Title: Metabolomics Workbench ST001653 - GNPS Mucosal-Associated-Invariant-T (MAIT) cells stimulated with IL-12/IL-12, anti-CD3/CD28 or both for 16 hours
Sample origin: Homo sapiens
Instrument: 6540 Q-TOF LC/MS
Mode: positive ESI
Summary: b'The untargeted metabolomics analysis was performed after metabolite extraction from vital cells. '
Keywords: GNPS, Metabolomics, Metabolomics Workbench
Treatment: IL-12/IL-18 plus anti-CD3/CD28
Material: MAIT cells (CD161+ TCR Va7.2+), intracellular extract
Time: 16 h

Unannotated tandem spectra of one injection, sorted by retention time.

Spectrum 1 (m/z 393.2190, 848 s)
strong (>30%): 82.9443 90.9758 93.0669 123.1164 174.0586 179.0661 207.0998 218.1359 219.0973 249.1084 254.8842 334.8617 356.8438
medium (5-30%): 249.0356 277.1427 307.1854 375.2460 377.8257

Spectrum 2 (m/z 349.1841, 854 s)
strong (>30%): 349.1831
medium (5-30%): 85.0661 121.0630 134.0712 186.9129 193.0819 214.9167 233.1127 245.9807 315.1924 317.1770
weak (<5%): 96.0531 123.0396 181.0814 222.2559 268.7308 293.1707 303.0954

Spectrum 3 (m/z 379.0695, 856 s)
strong (>30%): 204.0057 238.0272
medium (5-30%): 62.9814 78.9571 80.0491 116.0523 137.0544 177.0717 211.0137 243.8840 257.0297 274.8952 278.2072 290.0614 310.1645 321.2167 361.1909 379.0676

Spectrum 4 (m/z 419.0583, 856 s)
strong (>30%): 84.9624 153.9986 176.0684 197.0386 198.0429 215.0507 225.0716 228.0203 243.9930 260.0225 276.9601 301.0681 345.0520 383.9429 389.1887 401.2231
medium (5-30%): 377.1904 403.2386

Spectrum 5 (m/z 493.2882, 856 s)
strong (>30%): 184.1691 493.2899
medium (5-30%): 81.0695 90.9746 104.1051 140.1407 185.1736 227.0921 301.9728 328.0430 378.2073 379.0667 381.0682 398.2060 473.2030
weak (<5%): 312.8884 419.1985 482.2663

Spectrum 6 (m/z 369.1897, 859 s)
strong (>30%): 72.0783 90.9775 97.0250 124.1093 151.0713 155.1408 166.1611 176.0706 202.1065 232.8958 233.1101 252.8303 264.8848 319.0913
medium (5-30%): 179.9267 212.0954 234.1339 269.8472

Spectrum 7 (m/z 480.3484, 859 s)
strong (>30%): 245.1472 480.3494
medium (5-30%): 88.0448 133.0618 133.0853 175.0603 176.0691 240.0840 265.9710 277.9505 282.1986 331.1955 362.1964 397.0556 436.2690 450.2896 451.2990 452.7930

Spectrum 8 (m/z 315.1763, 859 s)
strong (>30%): 108.0442 200.9267 216.8670 235.1314 300.1216 315.1742
medium (5-30%): 85.9985 95.0844 107.0700 113.0317 202.2407 241.8749 299.8484
weak (<5%): 116.0511 200.9664 200.9909 300.1557 306.1153

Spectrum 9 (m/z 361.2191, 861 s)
strong (>30%): 90.9763 97.0282 361.2224
medium (5-30%): 108.0782 119.0860 120.9660 169.0723 203.1078 209.0801 227.0242 241.9973 260.1342 267.8437 287.0152 312.8093 318.1108 345.2324
weak (<5%): 136.9242

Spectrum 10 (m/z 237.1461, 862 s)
strong (>30%): 73.0873 95.0574 96.0793 107.9668 130.0168 156.8894 172.9901 219.8203 220.9170 226.1533
medium (5-30%): 96.1108 121.1009 136.8177 218.8037
weak (<5%): 95.1139 96.1278 173.0308 226.2153

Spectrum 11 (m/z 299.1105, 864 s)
strong (>30%): 129.9347 179.0301 212.0613 214.9177 220.8792 225.0729 271.0783 299.1072
medium (5-30%): 82.0235 199.1848 211.0552 212.8301 236.9697 237.2301 237.7954 267.0822 269.2462 270.8122

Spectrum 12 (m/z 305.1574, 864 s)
strong (>30%): 305.1587
medium (5-30%): 84.9586 174.8781 246.9500 282.1477 289.1095
weak (<5%): 111.9026 130.8732 130.8932 163.0712 174.9144 179.8560 198.9557 209.8915 246.0465 246.9954 286.7579 289.1490

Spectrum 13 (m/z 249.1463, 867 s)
strong (>30%): 60.0815 84.9580 115.0749 188.0878 193.0572 206.1514 249.1428
medium (5-30%): 85.0726 115.9081 115.9879 164.9256
weak (<5%): 84.9860 115.1086 115.1353 184.8032

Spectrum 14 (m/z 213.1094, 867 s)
strong (>30%): 83.0483 101.9386 109.1012 123.1128 142.9351 150.0518 187.1194
medium (5-30%): 85.8818 90.9009
weak (<5%): 105.0700 109.1448 123.1635 187.1980

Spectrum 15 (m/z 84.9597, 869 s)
strong (>30%): 81.9361 84.9610
medium (5-30%): 62.2955

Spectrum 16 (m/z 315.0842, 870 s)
strong (>30%): 81.0686 158.9266 164.8696 164.9302 177.1247 191.0294 232.2028
medium (5-30%): 89.0588 171.9842 192.8642 195.0059 195.0890 195.9476 195.9671 205.1689 221.0800 232.2500 260.0004

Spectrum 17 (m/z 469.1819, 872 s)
strong (>30%): 469.1831
medium (5-30%): 84.0432 96.0170 123.1164 152.0552 165.0848 197.1156 215.1185 226.8962 251.1212 259.1159 302.1939 332.7133 397.0007 402.8534 423.1981 437.0460 445.2846

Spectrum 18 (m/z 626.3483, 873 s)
strong (>30%): 626.3494
medium (5-30%): 136.0651 288.9199
weak (<5%): 242.9254 417.4781 421.9167 439.0366 484.3210 490.8596 512.7686 519.7612 536.1552 536.1754 539.2953 552.1415 576.8894 581.9108 609.2393

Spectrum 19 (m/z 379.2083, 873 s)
strong (>30%): 111.0408 180.0749 230.8457 251.1432 335.1972 379.2068
medium (5-30%): 67.0538 133.0630 138.1210 157.8602 177.0863 217.9864 237.1098 263.9989 278.2052 285.1728 312.8478 363.2165

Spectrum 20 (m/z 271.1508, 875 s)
strong (>30%): 153.0479 163.0747 164.8732 271.1507
medium (5-30%): 84.9603 153.1013 163.1479 206.8983 236.1651 252.9032 256.0956

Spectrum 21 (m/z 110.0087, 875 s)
strong (>30%): 68.9831 70.9788 81.9350
weak (<5%): 81.9702 81.9868

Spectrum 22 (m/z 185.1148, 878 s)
strong (>30%): 84.9594 86.9618 96.9605 98.9609 100.9553 101.9648 130.1606
medium (5-30%): 60.9372 74.0963 79.0530 171.0754
weak (<5%): 60.9519 86.9921 96.9966 98.9937 109.1287 130.9638 176.8777

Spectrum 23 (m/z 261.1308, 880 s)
strong (>30%): 261.1317
medium (5-30%): 84.9597 95.0477 123.0171 133.0622 136.0708 137.0629 144.1375 219.1763 232.0688
weak (<5%): 84.9988 95.0761 136.1019 136.1147 172.9620 202.8002 219.2218 219.2527

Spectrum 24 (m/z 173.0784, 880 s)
strong (>30%): 60.9860 86.9502 88.0132 100.9317 101.9398 146.0814 160.1099
medium (5-30%): 61.0203 83.9820 96.9616 100.9587
weak (<5%): 129.0824

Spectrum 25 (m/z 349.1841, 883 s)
strong (>30%): 349.1824
medium (5-30%): 82.9463 84.9589 84.9967 101.0685 110.0571 123.0396 150.0643 153.0924 156.1036 164.0722 212.1629 221.0783 263.0574 268.0769 331.1882 337.9219
weak (<5%): 305.1357

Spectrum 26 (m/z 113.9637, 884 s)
strong (>30%): 72.9368 75.0012
weak (<5%): 72.9739 75.0318

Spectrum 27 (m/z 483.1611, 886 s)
strong (>30%): 163.1079 226.9540 233.0685 278.0843 324.8554 331.1506 369.8661 435.7416 483.1602
medium (5-30%): 198.1457 269.0776 367.7987 369.9597 382.8557 391.7456 416.0150 428.7811 451.2254

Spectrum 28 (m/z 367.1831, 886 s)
strong (>30%): 87.0810 95.0480 123.0409 244.8535 263.1351 288.8556 327.1601 349.2456
medium (5-30%): 66.0068 87.1225 109.0259 126.9880 146.0902 194.9065 263.1626 295.1536 337.1553 361.8122

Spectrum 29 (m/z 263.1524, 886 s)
strong (>30%): 68.9416 123.0420 127.0775 143.1063 145.1006 165.0525 207.0812
medium (5-30%): 87.9819 97.0969 143.1565 145.1280 145.1517 164.9225 182.9643 217.0944 245.9541
weak (<5%): 145.1656

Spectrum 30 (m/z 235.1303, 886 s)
strong (>30%): 84.0809 84.9609 136.0376 149.0938 164.9095 201.1273 207.1888 220.0749
medium (5-30%): 72.0785 136.0619 160.8810 220.1190 232.9573
weak (<5%): 164.9669

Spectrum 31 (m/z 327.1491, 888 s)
strong (>30%): 83.0105 150.0551 224.0620 279.1263 280.9031
medium (5-30%): 124.1212 138.0568 147.0369 149.0546 150.1071 152.1165 163.9131 167.0624 169.1174 180.8159 226.7908 263.1498 296.1737

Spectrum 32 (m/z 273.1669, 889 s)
strong (>30%): 85.9621 88.0141 113.9077 131.0898 147.1130 169.0179 172.1107 196.9183 201.8877 273.1631
medium (5-30%): 84.9598 100.1139 114.0214 115.9930 173.0774 194.0723 201.9489
weak (<5%): 88.0406

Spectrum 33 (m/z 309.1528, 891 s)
strong (>30%): 74.0584 95.0478 118.0851 123.0423 124.0053 145.1000 167.0706 173.9428 197.9153 224.8751 236.0207 238.1107 259.8912
medium (5-30%): 150.1796 163.1407 169.9189 232.2692 294.0683

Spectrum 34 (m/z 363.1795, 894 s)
strong (>30%): 363.1766
medium (5-30%): 164.0258 166.0605 198.1454 203.0532 204.8899 218.0750 246.9926 258.9057 307.2685 314.3306 314.7972 316.1461 322.1090 348.6917
weak (<5%): 74.9314 191.9958 291.1469

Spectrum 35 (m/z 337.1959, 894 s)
strong (>30%): 83.0199 84.9585 95.0842 153.0144 157.0396 217.8773 247.8915 281.1661 337.1968
medium (5-30%): 149.0962 221.1112 275.1601 283.8858 290.2123 297.0533 306.1646 307.0717 333.7633

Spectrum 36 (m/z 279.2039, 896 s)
strong (>30%): 233.0709 279.2048
medium (5-30%): 90.9763 94.0386 100.9911 105.0661 125.0573 178.9894 180.1087 263.8989
weak (<5%): 81.0023 149.8131 180.1363 185.0168 233.1362 261.8525

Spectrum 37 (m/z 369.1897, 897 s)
strong (>30%): 72.0830 102.0924 122.0345 148.0844 151.0979 177.0886 178.1823 181.0838 253.1381 311.8427 369.1905
medium (5-30%): 153.0679 191.1033 197.1191 239.1040 280.1223 283.1464 285.1257

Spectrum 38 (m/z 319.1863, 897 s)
strong (>30%): 85.0636 91.0540 237.1129 260.0986
medium (5-30%): 184.1695 231.0499 235.1281 259.8433 261.1236 319.1893
weak (<5%): 85.1172 91.0972 106.0779 261.1687

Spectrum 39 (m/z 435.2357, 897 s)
strong (>30%): 89.0591 179.1055 251.1316 303.1726 405.2167 435.2355
medium (5-30%): 133.0848 153.0899 177.0880 303.2063 338.2374 352.1518 356.3471 361.1924 363.8127 376.2580 403.6600 417.2161

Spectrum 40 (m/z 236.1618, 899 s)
strong (>30%): 123.0393 126.9839 131.8741 236.1598
medium (5-30%): 123.0689 130.8812 158.0471 215.1611 231.0337 231.0478 231.2136
weak (<5%): 127.0362 131.9097

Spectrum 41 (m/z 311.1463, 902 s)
strong (>30%): 95.0868 123.0807 156.8888 157.0920 240.7960 281.1409
medium (5-30%): 85.9495 95.1116 123.0998 153.0497 158.1089 163.9632 236.9098 281.1616

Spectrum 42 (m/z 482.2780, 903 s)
strong (>30%): 67.0143 89.0602 133.0845 144.0739 177.1103 187.9647 276.1549 293.1705 346.8957 393.0472
medium (5-30%): 87.0425 123.0401 177.0870 235.1287 278.8913 335.1775 367.2623 415.0663

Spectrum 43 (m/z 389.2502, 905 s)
strong (>30%): 389.2524
medium (5-30%): 205.8204 215.1129
weak (<5%): 85.9961 103.9134 124.9382 168.0643 187.2089 205.8861 216.1178 218.1876 233.1098 235.0711 235.2897 249.1049 253.1004 278.7965 380.1174

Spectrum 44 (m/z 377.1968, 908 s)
strong (>30%): 319.1904 377.1966
medium (5-30%): 96.0191 129.9871 148.1042 163.0693 202.1041 203.1004 208.1326 214.9166 233.1593 304.1901 304.8610 305.1697 341.7737 360.1847 360.2059 361.1718

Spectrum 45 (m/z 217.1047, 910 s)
strong (>30%): 80.9461 82.9443 113.9843 118.9205 137.9803 138.1244 155.0676 171.0081 217.1062
medium (5-30%): 81.0639 101.1025 111.1502 113.8777 144.8486 155.1105 155.1313 205.2479

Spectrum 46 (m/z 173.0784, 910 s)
strong (>30%): 96.9602 146.0844
medium (5-30%): 72.9354 96.9963 100.9328 131.0645
weak (<5%): 74.9302 100.9626 103.9346 146.1781 146.8726

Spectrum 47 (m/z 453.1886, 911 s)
strong (>30%): 453.1870
medium (5-30%): 166.0945 368.8841 396.1842
weak (<5%): 133.0831 225.1073 240.9027 241.0364 251.0238 283.1160 319.6819 322.1654 338.9774 350.8600 371.2112 372.8113 391.1993 406.7500

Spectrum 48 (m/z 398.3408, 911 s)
strong (>30%): 398.3417
medium (5-30%): 80.9464 81.0310 81.0685 103.0749 129.9868 136.0589 153.9088 175.1224 235.9468 254.1397 274.1260 280.1611 284.8818 317.1143 382.3055
weak (<5%): 115.8625 369.1847

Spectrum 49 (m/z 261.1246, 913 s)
strong (>30%): 82.9431 84.9596 118.0669 118.0857 136.0739 157.8904 179.8596 182.0943 214.8578 243.2432
medium (5-30%): 84.9822 118.1275 185.9821
weak (<5%): 157.9345 174.1124 214.2732

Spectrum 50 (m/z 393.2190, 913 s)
strong (>30%): 189.0860 393.2214
medium (5-30%): 118.0850 124.1100 165.0821 256.8463 263.1214 270.9119 280.1262 310.1210 311.1900 318.2369
weak (<5%): 97.0756 126.0602 189.1298 189.1458 356.8028 378.2235

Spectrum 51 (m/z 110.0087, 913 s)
strong (>30%): 65.0368 68.9821 70.9895 81.9585 93.0436 100.9567
medium (5-30%): 65.0691 71.0135 71.0370 93.0724 100.9773
weak (<5%): 65.0969 93.0992 108.0282

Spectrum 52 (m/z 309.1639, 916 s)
strong (>30%): 71.0490 90.9779 150.0665 224.0525 235.0988 235.1280 240.0899 250.8990 309.1660
medium (5-30%): 123.1209 150.0811 188.9117 191.0454 197.9250 209.2368 224.8568 251.1573 282.2454

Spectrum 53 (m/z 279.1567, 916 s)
strong (>30%): 80.9470 81.0698 82.0353 85.9960 120.0797 123.0427 165.1175 203.1042 221.1158 279.1565
medium (5-30%): 84.0872 117.9705 120.1009 123.0884 163.9482 214.0653 239.8589
weak (<5%): 236.2878

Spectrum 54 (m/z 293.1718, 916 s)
strong (>30%): 84.9604 121.1014 152.0415 206.9007 293.1718
medium (5-30%): 69.0021 159.9432 167.9521 168.1555 175.8577 181.0860 206.9328 261.9791 278.8658 290.8481
weak (<5%): 128.8788 152.1107 168.1834

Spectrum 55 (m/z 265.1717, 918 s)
strong (>30%): 151.0726 207.1353
medium (5-30%): 104.9550 138.0560 207.2386 231.1660

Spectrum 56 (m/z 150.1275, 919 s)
strong (>30%): 68.9826 150.1259
medium (5-30%): 66.0410 69.0076 107.0746 109.9706 122.0832 123.1006
weak (<5%): 69.0293 107.1174 129.9158

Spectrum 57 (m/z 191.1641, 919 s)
strong (>30%): 70.0646 108.0885 149.0206
medium (5-30%): 108.1113 118.9398 135.1196 149.0694
weak (<5%): 108.1328

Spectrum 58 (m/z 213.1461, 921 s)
strong (>30%): 67.0548 84.9585 98.0171 122.9512 137.9643 213.1454
medium (5-30%): 84.9988 87.9589 96.9248 96.9577 99.1219 137.0942 138.9234 151.8602 170.1519 198.1838
weak (<5%): 137.9966 139.0650

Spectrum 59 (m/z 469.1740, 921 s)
strong (>30%): 80.9470 86.0702 94.0405 133.0650 139.0132 150.9153 220.9304 285.1764 339.8045
medium (5-30%): 83.1032 157.0611 185.8880 229.0708 310.1458 316.8703 401.1350 403.1351 404.1568

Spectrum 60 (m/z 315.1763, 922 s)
strong (>30%): 81.0694 84.0417 113.0264 145.0471 186.1307 211.0339 232.8723 257.1729 267.1021 267.1170 300.2827
medium (5-30%): 113.0537 174.1803 198.1826 203.1024 215.0532 226.2100 242.2234
